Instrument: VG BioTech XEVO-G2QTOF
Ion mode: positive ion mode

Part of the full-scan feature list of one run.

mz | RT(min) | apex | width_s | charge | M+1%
190.959 | 5.62 | 1.6e2 | 12 | - | -
111.020 | 5.63 | 4.7e2 | 16 | - | -
661.398 | 5.63 | 3.9e2 | 9 | - | -
626.256 | 5.63 | 2.2e2 | 12 | - | -
1294.850 | 5.63 | 2.1e2 | 6 | 1 | 119
644.274 | 5.63 | 1.4e2 | 13 | - | -
158.961 | 5.65 | 4.9e2 | 13 | - | -
971.881 | 5.65 | 2.5e2 | 3 | - | -
130.966 | 5.65 | 1.7e2 | 5 | - | -
609.163 | 5.65 | 1.3e2 | 5 | - | -
648.290 | 5.66 | 4.4e2 | 8 | - | -
968.623 | 5.66 | 3.1e2 | 3 | - | -
648.213 | 5.66 | 2.4e2 | 7 | 1 | 44
603.180 | 5.66 | 1.7e2 | 13 | - | -
641.375 | 5.66 | 1.6e2 | 7 | - | -
1294.487 | 5.66 | 1.4e2 | 4 | - | -
449.100 | 5.68 | 2.1e2 | 18 | - | -
546.193 | 5.68 | 2.0e2 | 8 | - | -
139.111 | 5.68 | 1.8e2 | 22 | - | -
545.211 | 5.69 | 4.6e2 | 9 | - | -
621.170 | 5.69 | 4.1e2 | 15 | 1 | 41
311.572 | 5.69 | 3.8e2 | 6 | - | -
611.270 | 5.69 | 1.7e2 | 7 | - | -
618.303 | 5.73 | 4.0e2 | 5 | - | -
549.223 | 5.73 | 3.5e2 | 11 | - | -
395.336 | 5.73 | 2.2e2 | 20 | - | -
628.280 | 5.73 | 1.8e2 | 9 | - | -
495.196 | 5.75 | 2.1e2 | 11 | - | -
600.257 | 5.75 | 2.0e2 | 16 | - | -
640.190 | 5.75 | 1.9e2 | 16 | - | -
215.179 | 5.75 | 1.8e2 | 12 | - | -
149.134 | 5.75 | 1.4e2 | 21 | - | -
676.247 | 5.77 | 4.6e2 | 7 | - | -
585.182 | 5.77 | 3.1e2 | 13 | - | -
112.015 | 5.77 | 1.9e2 | 9 | - | -
650.300 | 5.77 | 1.6e2 | 12 | - | -
603.192 | 5.77 | 1.2e2 | 10 | - | -
377.323 | 5.79 | 2.4e2 | 9 | - | -
648.204 | 5.79 | 1.6e2 | 8 | - | -
523.214 | 5.81 | 3.5e2 | 9 | - | -
591.146 | 5.81 | 2.9e2 | 14 | - | -
153.127 | 5.81 | 1.8e2 | 21 | - | -
1219.317 | 5.86 | 3.5e2 | 6 | - | -
630.262 | 5.86 | 3.3e2 | 11 | - | -
203.178 | 5.86 | 2.4e2 | 15 | - | -
540.214 | 5.88 | 3.7e2 | 4 | - | -
747.137 | 5.88 | 3.1e2 | 12 | - | -
552.215 | 5.88 | 1.8e2 | 9 | - | -
437.271 | 5.88 | 1.8e2 | 10 | - | -
632.272 | 5.88 | 1.6e2 | 13 | - | -
663.405 | 5.88 | 1.2e2 | 14 | - | -
651.209 | 5.90 | 4.3e2 | 13 | - | -
311.231 | 5.90 | 2.2e2 | 10 | - | -
538.218 | 5.90 | 2.2e2 | 6 | - | -
612.272 | 5.90 | 1.7e2 | 11 | - | -
223.168 | 5.90 | 1.3e2 | 10 | - | -
393.317 | 5.90 | 1.2e2 | 11 | - | -
169.123 | 5.90 | 1.2e2 | 18 | - | -
164.038 | 5.93 | 3.0e2 | 8 | - | -
721.337 | 5.93 | 1.7e2 | 11 | - | -
603.181 | 5.93 | 1.5e2 | 6 | - | -
891.426 | 5.95 | 5.4e2 | 9 | - | -
625.381 | 5.95 | 5.1e2 | 6 | - | -
909.429 | 5.95 | 4.2e2 | 9 | - | -
483.242 | 5.95 | 2.3e2 | 7 | - | -
255.208 | 5.95 | 2.3e2 | 14 | - | -
565.221 | 5.99 | 2.7e2 | 11 | - | -
566.209 | 5.99 | 2.4e2 | 12 | - | -
219.174 | 5.99 | 2.2e2 | 7 | - | -
147.930 | 5.99 | 1.7e2 | 16 | - | -
663.276 | 6.00 | 3.2e2 | 7 | - | -
550.217 | 6.01 | 4.5e2 | 5 | - | -
566.192 | 6.01 | 1.8e2 | 8 | - | -
526.206 | 6.02 | 4.6e2 | 4 | - | -
645.384 | 6.02 | 3.6e2 | 8 | - | -
551.212 | 6.02 | 3.2e2 | 5 | - | -
535.287 | 6.02 | 2.1e2 | 8 | - | -
571.231 | 6.02 | 1.5e2 | 4 | - | -
569.228 | 6.02 | 1.3e2 | 11 | - | -
614.269 | 6.02 | 1.2e2 | 4 | - | -
269.226 | 6.04 | 4.9e2 | 8 | - | -
570.239 | 6.04 | 3.0e2 | 3 | - | -
558.233 | 6.04 | 2.7e2 | 7 | - | -
663.404 | 6.04 | 2.7e2 | 4 | - | -
546.212 | 6.04 | 2.1e2 | 8 | - | -
558.260 | 6.04 | 1.4e2 | 8 | - | -
893.471 | 6.04 | 1.3e2 | 8 | - | -
523.214 | 6.06 | 5.4e2 | 7 | - | -
550.199 | 6.06 | 4.5e2 | 5 | - | -
911.469 | 6.06 | 2.4e2 | 9 | - | -
137.133 | 6.06 | 2.1e2 | 6 | - | -
551.226 | 6.06 | 1.4e2 | 11 | - | -
525.167 | 6.06 | 1.4e2 | 8 | - | -
133.102 | 6.07 | 4.2e2 | 5 | - | -
547.197 | 6.07 | 2.8e2 | 7 | - | -
155.069 | 6.07 | 2.3e2 | 5 | - | -
135.118 | 6.07 | 1.7e2 | 18 | - | -
505.208 | 6.07 | 1.4e2 | 5 | - | -
616.310 | 6.08 | 3.4e2 | 5 | - | -
495.195 | 6.08 | 1.7e2 | 7 | - | -
765.399 | 6.08 | 1.6e2 | 3 | - | -
622.212 | 6.12 | 4.3e2 | 4 | - | -
581.211 | 6.12 | 3.3e2 | 6 | - | -
1082.615 | 6.12 | 2.5e2 | 7 | - | -
109.101 | 6.12 | 1.8e2 | 3 | - | -
575.242 | 6.12 | 1.6e2 | 3 | - | -
405.278 | 6.12 | 1.4e2 | 4 | - | -
574.235 | 6.12 | 1.4e2 | 5 | - | -
540.220 | 6.12 | 3.0e2 | 5 | - | -
603.177 | 6.12 | 2.8e2 | 5 | - | -
563.197 | 6.12 | 2.4e2 | 2 | - | -
579.190 | 6.12 | 2.0e2 | 6 | - | -
595.181 | 6.12 | 1.9e2 | 3 | - | -
622.193 | 6.13 | 5.0e2 | 3 | - | -
521.195 | 6.13 | 4.9e2 | 4 | - | -
606.243 | 6.13 | 3.2e2 | 5 | 1 | 31
609.158 | 6.13 | 2.9e2 | 7 | - | -
538.213 | 6.13 | 2.9e2 | 7 | - | -
483.237 | 6.13 | 2.7e2 | 2 | - | -
646.275 | 6.13 | 2.2e2 | 5 | - | -
503.222 | 6.13 | 2.0e2 | 3 | - | -
110.020 | 6.14 | 2.3e2 | 18 | - | -
528.194 | 6.14 | 1.8e2 | 7 | - | -
565.146 | 6.14 | 1.6e2 | 2 | - | -
171.993 | 6.14 | 1.3e2 | 11 | - | -
593.202 | 6.14 | 4.4e2 | 3 | - | -
527.198 | 6.14 | 3.6e2 | 5 | - | -
224.164 | 6.14 | 2.4e2 | 1 | - | -
558.221 | 6.14 | 1.6e2 | 5 | - | -
525.227 | 6.14 | 1.5e2 | 7 | - | -
593.295 | 6.14 | 1.3e2 | 2 | - | -
581.194 | 6.14 | 1.3e2 | 6 | - | -
585.181 | 6.15 | 5.4e2 | 1 | - | -
617.291 | 6.15 | 2.5e2 | 4 | - | -
574.247 | 6.15 | 2.1e2 | 3 | - | -
223.988 | 6.15 | 1.8e2 | 3 | - | -
643.374 | 6.15 | 1.5e2 | 4 | - | -
186.955 | 6.15 | 1.2e2 | 2 | - | -
287.238 | 6.16 | 2.6e2 | 7 | - | -
498.234 | 6.16 | 1.9e2 | 2 | - | -
592.287 | 6.16 | 1.7e2 | 3 | - | -
628.264 | 6.16 | 3.7e2 | 2 | - | -
624.215 | 6.16 | 2.3e2 | 5 | - | -
269.225 | 6.16 | 2.1e2 | 4 | - | -
561.283 | 6.16 | 1.6e2 | 4 | - | -
102.011 | 6.16 | 1.4e2 | 2 | - | -
190.956 | 6.16 | 1.4e2 | 3 | - | -
515.234 | 6.16 | 4.4e2 | 4 | - | -
130.007 | 6.16 | 2.8e2 | 4 | - | -
594.210 | 6.16 | 2.7e2 | 2 | - | -
521.201 | 6.16 | 2.7e2 | 2 | - | -
153.125 | 6.16 | 1.6e2 | 3 | - | -
545.211 | 6.16 | 1.3e2 | 3 | - | -
527.191 | 6.17 | 4.1e2 | 7 | - | -
617.302 | 6.17 | 2.2e2 | 2 | - | -
579.180 | 6.17 | 1.8e2 | 3 | - | -
529.222 | 6.17 | 1.3e2 | 3 | - | -
112.017 | 6.18 | 5.2e2 | 16 | - | -
560.288 | 6.18 | 4.1e2 | 2 | 1 | 25
604.202 | 6.18 | 2.9e2 | 4 | - | -
405.278 | 6.18 | 2.7e2 | 3 | - | -
130.967 | 6.18 | 2.2e2 | 3 | - | -
618.284 | 6.18 | 1.8e2 | 4 | - | -
127.040 | 6.18 | 1.4e2 | 2 | - | -
621.362 | 6.18 | 1.4e2 | 3 | - | -
515.227 | 6.18 | 5.6e2 | 3 | - | -
158.002 | 6.18 | 5.2e2 | 16 | - | -
442.300 | 6.18 | 1.9e2 | 7 | - | -
629.256 | 6.18 | 1.6e2 | 6 | - | -
169.124 | 6.18 | 1.5e2 | 2 | - | -
406.288 | 6.18 | 1.3e2 | 2 | - | -
459.308 | 6.19 | 3.6e2 | 4 | - | -
301.220 | 6.19 | 2.7e2 | 6 | - | -
688.267 | 6.20 | 4.0e2 | 4 | 1 | 49
539.217 | 6.20 | 2.3e2 | 3 | - | -
635.289 | 6.20 | 1.8e2 | 3 | - | -
503.211 | 6.20 | 1.8e2 | 6 | - | -
616.297 | 6.21 | 5.4e2 | 10 | - | -
574.275 | 6.21 | 5.2e2 | 4 | 1 | 45
603.202 | 6.21 | 4.5e2 | 3 | - | -
269.229 | 6.21 | 4.1e2 | 3 | - | -
547.233 | 6.21 | 3.6e2 | 6 | - | -
423.286 | 6.21 | 3.5e2 | 7 | - | -
143.040 | 6.21 | 2.0e2 | 16 | - | -
529.211 | 6.21 | 1.8e2 | 7 | - | -
481.192 | 6.21 | 1.7e2 | 3 | - | -
579.192 | 6.21 | 1.5e2 | 5 | - | -
435.252 | 6.21 | 1.3e2 | 5 | - | -
535.290 | 6.21 | 1.3e2 | 5 | - | -
271.238 | 6.21 | 1.3e2 | 4 | - | -
441.295 | 6.21 | 5.2e2 | 7 | - | -
574.259 | 6.21 | 4.5e2 | 5 | - | -
559.219 | 6.21 | 4.1e2 | 6 | - | -
671.332 | 6.21 | 3.2e2 | 4 | - | -
465.224 | 6.21 | 2.8e2 | 5 | - | -
568.174 | 6.21 | 2.6e2 | 6 | - | -
648.217 | 6.21 | 2.5e2 | 6 | - | -
690.228 | 6.21 | 2.1e2 | 6 | - | -
537.254 | 6.21 | 1.6e2 | 4 | 1 | 33
572.249 | 6.21 | 1.4e2 | 3 | - | -
1095.377 | 6.21 | 1.3e2 | 3 | - | -
535.283 | 6.21 | 1.3e2 | 5 | - | -
650.305 | 6.22 | 2.9e2 | 5 | 1 | 50
549.269 | 6.22 | 2.2e2 | 6 | - | -
301.214 | 6.22 | 2.0e2 | 7 | - | -
636.317 | 6.22 | 1.8e2 | 6 | - | -
528.218 | 6.22 | 1.7e2 | 5 | - | -
171.144 | 6.23 | 1.5e2 | 6 | - | -
713.190 | 6.26 | 2.5e2 | 4 | - | -
647.278 | 6.26 | 1.9e2 | 5 | - | -
385.091 | 6.26 | 1.8e2 | 4 | - | -
483.243 | 6.26 | 1.6e2 | 5 | - | -
559.210 | 6.26 | 1.3e2 | 6 | - | -
646.265 | 6.27 | 4.2e2 | 4 | - | -
523.194 | 6.27 | 2.8e2 | 5 | - | -
635.302 | 6.27 | 2.8e2 | 8 | - | -
648.270 | 6.27 | 1.7e2 | 2 | - | -
603.274 | 6.27 | 1.3e2 | 4 | - | -
712.178 | 6.28 | 4.4e2 | 4 | - | -
163.035 | 6.28 | 2.2e2 | 4 | - | -
454.264 | 6.28 | 1.6e2 | 5 | - | -
527.178 | 6.28 | 1.5e2 | 15 | - | -
1082.622 | 6.28 | 1.2e2 | 4 | - | -
269.226 | 6.28 | 2.6e2 | 5 | - | -
184.984 | 6.28 | 2.3e2 | 6 | - | -
602.292 | 6.28 | 2.1e2 | 4 | - | -
851.399 | 6.29 | 2.2e2 | 8 | - | -
527.207 | 6.29 | 2.1e2 | 5 | - | -
130.967 | 6.29 | 1.8e2 | 6 | - | -
618.306 | 6.30 | 2.5e2 | 3 | - | -
169.123 | 6.30 | 1.9e2 | 11 | - | -
617.304 | 6.30 | 1.8e2 | 3 | - | -
449.110 | 6.30 | 1.4e2 | 12 | - | -
689.349 | 6.31 | 5.2e2 | 4 | 1 | 40
745.319 | 6.31 | 2.2e2 | 7 | - | -
405.288 | 6.31 | 1.4e2 | 4 | - | -
625.165 | 6.31 | 1.3e2 | 6 | - | -
441.300 | 6.32 | 4.9e2 | 4 | - | -
546.223 | 6.32 | 1.7e2 | 5 | 1 | 32
600.299 | 6.32 | 1.3e2 | 8 | - | -
169.975 | 6.32 | 1.2e2 | 4 | - | -
302.565 | 6.34 | 3.6e2 | 5 | - | -
604.190 | 6.34 | 2.4e2 | 18 | 1 | 63
585.195 | 6.34 | 1.9e2 | 7 | - | -
130.963 | 6.34 | 1.8e2 | 4 | - | -
526.218 | 6.34 | 1.7e2 | 4 | - | -
545.204 | 6.35 | 5.5e2 | 4 | - | -
570.234 | 6.35 | 3.2e2 | 4 | - | -
526.198 | 6.35 | 3.0e2 | 7 | - | -
203.178 | 6.35 | 2.4e2 | 5 | - | -
1093.311 | 6.35 | 1.6e2 | 3 | - | -
585.163 | 6.35 | 1.6e2 | 8 | - | -
224.165 | 6.37 | 2.1e2 | 7 | - | -
659.412 | 6.37 | 1.9e2 | 5 | - | -
593.208 | 6.40 | 3.6e2 | 4 | - | -
527.196 | 6.40 | 3.4e2 | 13 | - | -
295.225 | 6.40 | 2.1e2 | 8 | - | -
102.014 | 6.40 | 1.5e2 | 10 | - | -
579.195 | 6.40 | 2.7e2 | 7 | - | -
617.293 | 6.40 | 1.5e2 | 5 | - | -
594.199 | 6.40 | 1.2e2 | 8 | - | -
459.310 | 6.41 | 4.6e2 | 8 | - | -
483.234 | 6.41 | 3.7e2 | 5 | - | -
517.256 | 6.41 | 2.3e2 | 7 | - | -
538.195 | 6.41 | 2.3e2 | 6 | - | -
566.207 | 6.42 | 5.6e2 | 8 | 1 | 37
516.262 | 6.42 | 4.7e2 | 2 | - | -
241.217 | 6.42 | 3.8e2 | 4 | - | -
585.177 | 6.42 | 3.3e2 | 7 | - | -
169.978 | 6.42 | 1.8e2 | 10 | - | -
567.298 | 6.42 | 1.4e2 | 2 | - | -
164.038 | 6.42 | 1.2e2 | 7 | - | -
689.301 | 6.43 | 3.8e2 | 4 | - | -
712.242 | 6.43 | 3.5e2 | 4 | - | -
470.200 | 6.43 | 3.4e2 | 5 | - | -
511.204 | 6.43 | 3.1e2 | 4 | - | -
431.213 | 6.43 | 1.6e2 | 10 | - | -
253.619 | 6.43 | 1.4e2 | 4 | - | -
195.994 | 6.43 | 1.3e2 | 4 | - | -
125.060 | 6.45 | 3.7e2 | 4 | - | -
673.299 | 6.45 | 3.5e2 | 7 | - | -
717.357 | 6.45 | 1.8e2 | 4 | - | -
171.142 | 6.45 | 1.7e2 | 8 | - | -
530.205 | 6.46 | 4.4e2 | 7 | - | -
505.224 | 6.46 | 3.7e2 | 5 | - | -
555.238 | 6.46 | 2.7e2 | 6 | - | -
626.258 | 6.46 | 2.4e2 | 3 | - | -
90.508 | 6.48 | 2.3e2 | 6 | - | -
547.203 | 6.48 | 1.9e2 | 10 | - | -
309.209 | 6.48 | 1.4e2 | 9 | - | -
592.226 | 6.48 | 1.2e2 | 9 | - | -
559.223 | 6.49 | 3.5e2 | 4 | - | -
443.321 | 6.50 | 3.6e2 | 3 | - | -
443.307 | 6.50 | 1.9e2 | 6 | - | -
618.305 | 6.53 | 5.3e2 | 5 | - | -
153.127 | 6.53 | 3.3e2 | 15 | - | -
449.119 | 6.53 | 1.8e2 | 4 | - | -
603.168 | 6.53 | 1.7e2 | 6 | - | -
111.522 | 6.53 | 1.5e2 | 5 | - | -
588.318 | 6.53 | 1.5e2 | 6 | - | -
527.211 | 6.53 | 1.5e2 | 4 | - | -
541.220 | 6.53 | 2.9e2 | 5 | - | -
645.409 | 6.53 | 2.3e2 | 3 | - | -
355.099 | 6.53 | 2.2e2 | 4 | - | -
127.038 | 6.53 | 2.0e2 | 4 | - | -
567.220 | 6.53 | 2.0e2 | 7 | - | -
709.374 | 6.53 | 1.6e2 | 1 | - | -
112.018 | 6.54 | 5.6e2 | 6 | - | -
277.223 | 6.54 | 1.7e2 | 2 | - | -
310.206 | 6.54 | 1.2e2 | 2 | - | -
158.001 | 6.54 | 5.7e2 | 12 | - | -
618.298 | 6.54 | 4.5e2 | 2 | - | -
379.338 | 6.54 | 4.4e2 | 2 | - | -
163.039 | 6.54 | 3.5e2 | 5 | - | -
128.950 | 6.54 | 2.2e2 | 1 | - | -
911.490 | 6.54 | 2.0e2 | 2 | - | -
91.506 | 6.54 | 1.7e2 | 4 | - | -
621.331 | 6.54 | 1.6e2 | 2 | - | -
523.199 | 6.54 | 1.6e2 | 6 | - | -
470.300 | 6.54 | 1.5e2 | 1 | - | -
625.161 | 6.54 | 1.4e2 | 1 | - | -
632.292 | 6.54 | 1.3e2 | 1 | - | -
565.222 | 6.54 | 5.3e2 | 4 | - | -
928.494 | 6.54 | 1.3e2 | 2 | - | -
397.337 | 6.55 | 2.7e2 | 2 | - | -
449.106 | 6.55 | 2.0e2 | 2 | - | -
449.330 | 6.55 | 1.6e2 | 1 | - | -
231.049 | 6.55 | 1.6e2 | 2 | - | -
130.011 | 6.55 | 1.5e2 | 1 | - | -
633.283 | 6.55 | 1.5e2 | 2 | - | -
277.211 | 6.55 | 2.4e2 | 2 | - | -
558.248 | 6.55 | 2.1e2 | 2 | - | -
398.348 | 6.55 | 1.9e2 | 1 | - | -
169.974 | 6.55 | 1.8e2 | 4 | - | -
525.266 | 6.55 | 3.1e2 | 5 | 1 | 54
541.231 | 6.55 | 2.7e2 | 2 | - | -
184.984 | 6.55 | 2.7e2 | 3 | - | -
139.986 | 6.55 | 2.6e2 | 1 | - | -
619.317 | 6.55 | 1.8e2 | 5 | - | -
649.223 | 6.55 | 1.6e2 | 1 | - | -
113.101 | 6.55 | 1.3e2 | 2 | - | -
102.011 | 6.55 | 1.2e2 | 6 | - | -
581.216 | 6.56 | 1.6e2 | 6 | - | -
621.311 | 6.56 | 1.3e2 | 1 | - | -
182.983 | 6.56 | 1.2e2 | 2 | - | -
147.932 | 6.56 | 1.2e2 | 4 | - | -
620.327 | 6.56 | 5.1e2 | 3 | - | -
531.205 | 6.56 | 1.6e2 | 1 | - | -
130.007 | 6.56 | 3.6e2 | 1 | - | -
566.224 | 6.56 | 3.6e2 | 1 | - | -
443.321 | 6.56 | 2.2e2 | 1 | - | -
645.405 | 6.56 | 1.9e2 | 2 | - | -
90.508 | 6.56 | 1.9e2 | 1 | - | -
149.930 | 6.56 | 1.5e2 | 12 | - | -
648.216 | 6.57 | 4.0e2 | 1 | - | -
197.153 | 6.57 | 2.3e2 | 1 | - | -
139.988 | 6.57 | 1.7e2 | 2 | - | -
293.210 | 6.57 | 2.2e2 | 1 | - | -
691.368 | 6.57 | 1.3e2 | 4 | - | -
128.954 | 6.57 | 1.2e2 | 2 | - | -
163.038 | 6.57 | 3.4e2 | 3 | - | -
619.307 | 6.57 | 2.1e2 | 5 | - | -
147.927 | 6.57 | 1.9e2 | 1 | - | -
223.165 | 6.57 | 1.5e2 | 8 | - | -
581.202 | 6.57 | 1.3e2 | 2 | - | -
188.962 | 6.57 | 1.2e2 | 7 | - | -
190.954 | 6.57 | 1.2e2 | 1 | - | -
158.005 | 6.57 | 4.5e2 | 2 | - | -
295.226 | 6.57 | 1.8e2 | 9 | - | -
224.163 | 6.58 | 2.6e2 | 8 | - | -
130.966 | 6.58 | 2.0e2 | 6 | - | -
297.215 | 6.58 | 1.5e2 | 2 | - | -
602.285 | 6.58 | 2.3e2 | 5 | - | -
295.231 | 6.58 | 2.1e2 | 10 | - | -
139.109 | 6.58 | 1.4e2 | 8 | - | -
549.144 | 6.59 | 5.3e2 | 7 | - | -
707.368 | 6.59 | 5.3e2 | 3 | - | -
648.205 | 6.59 | 3.0e2 | 7 | - | -
334.085 | 6.60 | 5.1e2 | 7 | - | -
449.185 | 6.60 | 3.2e2 | 6 | - | -
332.080 | 6.60 | 3.2e2 | 9 | - | -
545.214 | 6.60 | 2.9e2 | 9 | - | -
531.229 | 6.60 | 1.6e2 | 8 | - | -
566.148 | 6.62 | 2.9e2 | 8 | - | -
451.221 | 6.62 | 2.8e2 | 6 | - | -
549.175 | 6.62 | 2.8e2 | 7 | - | -
530.250 | 6.62 | 2.7e2 | 8 | - | -
530.179 | 6.62 | 2.4e2 | 7 | - | -
311.572 | 6.62 | 1.5e2 | 8 | - | -
553.249 | 6.65 | 4.3e2 | 8 | - | -
496.197 | 6.65 | 3.9e2 | 8 | - | -
532.318 | 6.65 | 1.7e2 | 9 | - | -
596.270 | 6.65 | 1.5e2 | 9 | - | -
158.003 | 6.69 | 5.0e2 | 9 | - | -
523.196 | 6.69 | 4.8e2 | 7 | - | -
203.181 | 6.69 | 3.2e2 | 5 | - | -
467.252 | 6.69 | 1.9e2 | 7 | - | -
502.279 | 6.69 | 1.6e2 | 9 | - | -
651.303 | 6.70 | 5.7e2 | 2 | - | -
203.178 | 6.70 | 5.5e2 | 6 | - | -
